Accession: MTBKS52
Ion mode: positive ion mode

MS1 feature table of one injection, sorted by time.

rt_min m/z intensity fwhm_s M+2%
15.61 142.990 2.9e1 5 -
15.61 677.687 2.7e1 5 -
15.61 535.502 2.6e1 3 -
15.61 468.458 1.8e1 6 -
15.61 455.266 1.5e1 4 -
15.61 720.711 1.4e1 5 -
15.61 337.277 1.4e1 6 -
15.62 658.626 3.3e1 17 -
15.62 523.494 2.4e1 3 -
15.62 544.486 2.0e1 9 -
15.62 927.238 1.9e1 7 -
15.62 102.128 1.7e1 9 -
15.62 114.018 1.6e1 6 -
15.63 662.656 4.0e1 10 -
15.63 317.210 3.9e1 4 -
15.63 619.597 3.3e1 11 -
15.63 665.402 3.1e1 6 -
15.63 644.603 2.7e1 5 -
15.64 552.551 5.4e1 5 -
15.64 649.407 4.9e1 5 -
15.64 317.215 3.9e1 5 -
15.64 634.420 3.4e1 6 -
15.64 579.568 3.1e1 4 -
15.64 181.124 3.0e1 4 -
15.64 441.299 2.3e1 8 -
15.64 520.477 2.3e1 4 -
15.64 645.614 2.2e1 4 -
15.64 603.423 1.8e1 6 -
15.64 732.723 1.7e1 4 -
15.64 182.192 1.6e1 8 -
15.64 221.155 1.5e1 4 -
15.64 343.227 1.3e1 5 -
15.64 548.515 4.5e1 3 -
15.64 690.675 3.6e1 9 -
15.64 603.564 3.4e1 16 -
15.64 142.994 2.9e1 5 -
15.64 718.716 2.2e1 5 -
15.64 570.586 2.1e1 4 -
15.64 655.394 1.9e1 5 -
15.64 632.399 1.7e1 5 -
15.64 657.418 1.6e1 4 -
15.64 286.912 1.4e1 8 -
15.64 724.663 1.1e1 4 -
15.65 540.548 5.1e1 15 -
15.65 664.668 4.0e1 10 -
15.65 621.614 3.5e1 4 -
15.65 223.989 3.3e1 14 -
15.65 704.702 2.7e1 5 -
15.65 381.246 2.6e1 7 -
15.65 467.277 2.4e1 6 -
15.65 650.422 2.2e1 5 -
15.65 701.672 1.8e1 8 -
15.65 673.640 1.8e1 4 -
15.65 229.147 1.7e1 6 -
15.65 639.406 1.5e1 5 -
15.66 608.606 5.6e1 19 -
15.66 616.581 4.7e1 15 -
15.66 602.420 3.7e1 5 -
15.66 666.679 3.2e1 6 -
15.66 586.528 2.7e1 7 -
15.66 273.173 2.3e1 2 -
15.66 583.604 1.9e1 4 -
15.66 114.014 1.4e1 6 -
15.66 207.021 1.3e1 4 -
15.66 513.521 1.3e1 5 -
15.66 554.420 1.0e1 4 -
15.67 498.508 2.6e1 3 -
15.67 670.621 2.6e1 7 -
15.67 492.449 1.8e1 11 -
15.67 102.125 1.5e1 5 -
15.68 618.605 4.8e1 4 -
15.68 581.580 3.4e1 5 -
15.68 556.571 2.5e1 3 -
15.69 506.473 2.8e1 9 -
15.69 413.264 2.7e1 5 -
15.69 691.695 2.3e1 5 -
15.69 482.474 2.3e1 7 -
15.69 799.523 2.3e1 7 -
15.69 629.586 1.8e1 3 -
15.69 140.963 1.3e1 7 -
15.69 594.599 5.5e1 5 -
15.69 576.553 5.4e1 4 -
15.69 313.269 4.6e1 3 -
15.69 672.647 4.3e1 13 -
15.69 593.584 3.8e1 10 -
15.69 573.397 3.1e1 4 -
15.69 529.247 2.9e1 6 -
15.69 595.591 2.8e1 4 -
15.69 600.560 2.8e1 12 -
15.69 597.616 2.6e1 11 -
15.69 138.983 2.1e1 7 -
15.69 450.388 1.4e1 7 -
15.69 102.089 1.3e1 11 -
15.69 101.964 1.2e1 4 -
15.70 245.884 3.0e1 7 -
15.70 494.467 2.9e1 15 -
15.70 625.641 2.8e1 5 -
15.70 680.703 2.4e1 5 -
15.70 542.557 1.9e1 4 -
15.70 215.129 1.7e1 8 -
15.70 505.257 1.5e1 5 -
15.71 182.964 3.6e1 4 -
15.71 572.516 3.0e1 8 -
15.71 617.584 2.7e1 9 -
15.71 813.206 1.2e1 5 -
15.72 406.333 5.8e1 10 -
15.72 658.626 4.4e1 5 -
15.72 338.344 4.3e1 5 -
15.72 551.533 3.6e1 9 -
15.72 644.619 3.1e1 5 -
15.72 511.503 1.8e1 5 -
15.73 338.340 4.9e1 10 -
15.73 553.552 3.5e1 9 -
15.73 535.498 2.4e1 6 -
15.73 758.571 2.0e1 5 -
15.73 301.143 1.8e1 4 -
15.73 124.967 1.1e1 4 -
15.74 673.654 1.9e1 11 -
15.74 671.626 1.8e1 8 -
15.74 659.640 1.7e1 3 -
15.74 215.125 1.4e1 9 -
15.75 650.663 5.2e1 10 -
15.75 562.537 4.9e1 3 -
15.75 575.531 3.1e1 6 -
15.75 603.559 2.4e1 3 -
15.75 746.759 1.4e1 5 -
15.75 605.583 3.5e1 9 -
15.75 581.581 3.4e1 4 -
15.75 569.589 2.6e1 8 -
15.75 541.549 2.5e1 6 -
15.75 687.673 1.9e1 5 -
15.76 548.513 4.9e1 13 -
15.76 690.689 2.9e1 12 -
15.76 482.468 2.3e1 9 -
15.76 677.595 2.2e1 3 -
15.76 715.188 1.9e1 7 -
15.76 570.479 1.8e1 5 -
15.76 499.508 1.6e1 4 -
15.77 634.620 5.7e1 6 -
15.77 618.589 5.6e1 13 -
15.77 560.522 4.3e1 19 -
15.77 660.637 4.3e1 9 -
15.77 512.525 3.3e1 5 -
15.77 649.646 3.1e1 13 -
15.77 684.656 2.0e1 3 -
15.77 103.960 1.8e1 4 -
15.77 585.615 1.1e1 6 -
15.78 365.270 1.3e1 4 -
15.78 117.959 1.1e1 5 -
15.79 646.633 4.3e1 9 -
15.79 567.567 4.2e1 5 -
15.79 520.487 3.7e1 4 -
15.79 186.984 3.3e1 11 -
15.79 546.505 3.2e1 11 -
15.79 182.967 3.0e1 4 -
15.79 313.275 3.0e1 8 -
15.79 631.606 2.5e1 6 -
15.79 515.358 2.3e1 4 -
15.79 653.673 2.3e1 6 -
15.79 704.725 1.7e1 3 -
15.79 129.988 1.5e1 3 -
15.80 599.411 5.1e1 6 -
15.80 584.611 3.8e1 5 -
15.80 630.586 3.4e1 6 -
15.80 642.592 3.4e1 14 -
15.80 586.536 3.1e1 8 -
15.80 383.271 2.8e1 6 -
15.80 670.616 2.8e1 4 -
15.80 101.510 1.6e1 4 -
15.80 759.602 1.2e1 4 -
15.80 124.092 1.2e1 8 -
15.80 582.594 5.7e1 6 -
15.80 660.642 4.8e1 9 -
15.80 542.563 2.5e1 9 -
15.80 508.279 1.9e1 9 -
15.80 547.502 1.9e1 13 -
15.80 484.480 1.8e1 4 -
15.80 557.488 1.0e1 7 -
15.81 633.610 3.8e1 17 -
15.81 577.552 3.7e1 8 -
15.81 593.595 3.6e1 4 -
15.81 441.300 3.0e1 4 -
15.81 663.657 2.8e1 11 -
15.81 629.571 2.5e1 4 -
15.81 284.911 2.3e1 8 -
15.82 605.583 3.5e1 4 -
15.82 623.633 3.4e1 7 -
15.82 688.673 2.9e1 6 -
15.83 646.619 4.6e1 4 -
15.83 595.588 3.7e1 4 -
15.83 589.551 3.1e1 9 -
15.83 626.567 2.4e1 4 -
15.83 700.650 2.4e1 5 -
15.83 706.723 2.3e1 7 -
15.83 518.466 1.9e1 7 -
15.83 668.608 1.9e1 5 -
15.83 530.467 1.8e1 6 -
15.83 567.349 1.4e1 7 -
15.84 141.986 5.6e1 15 -
15.84 636.640 5.4e1 23 -
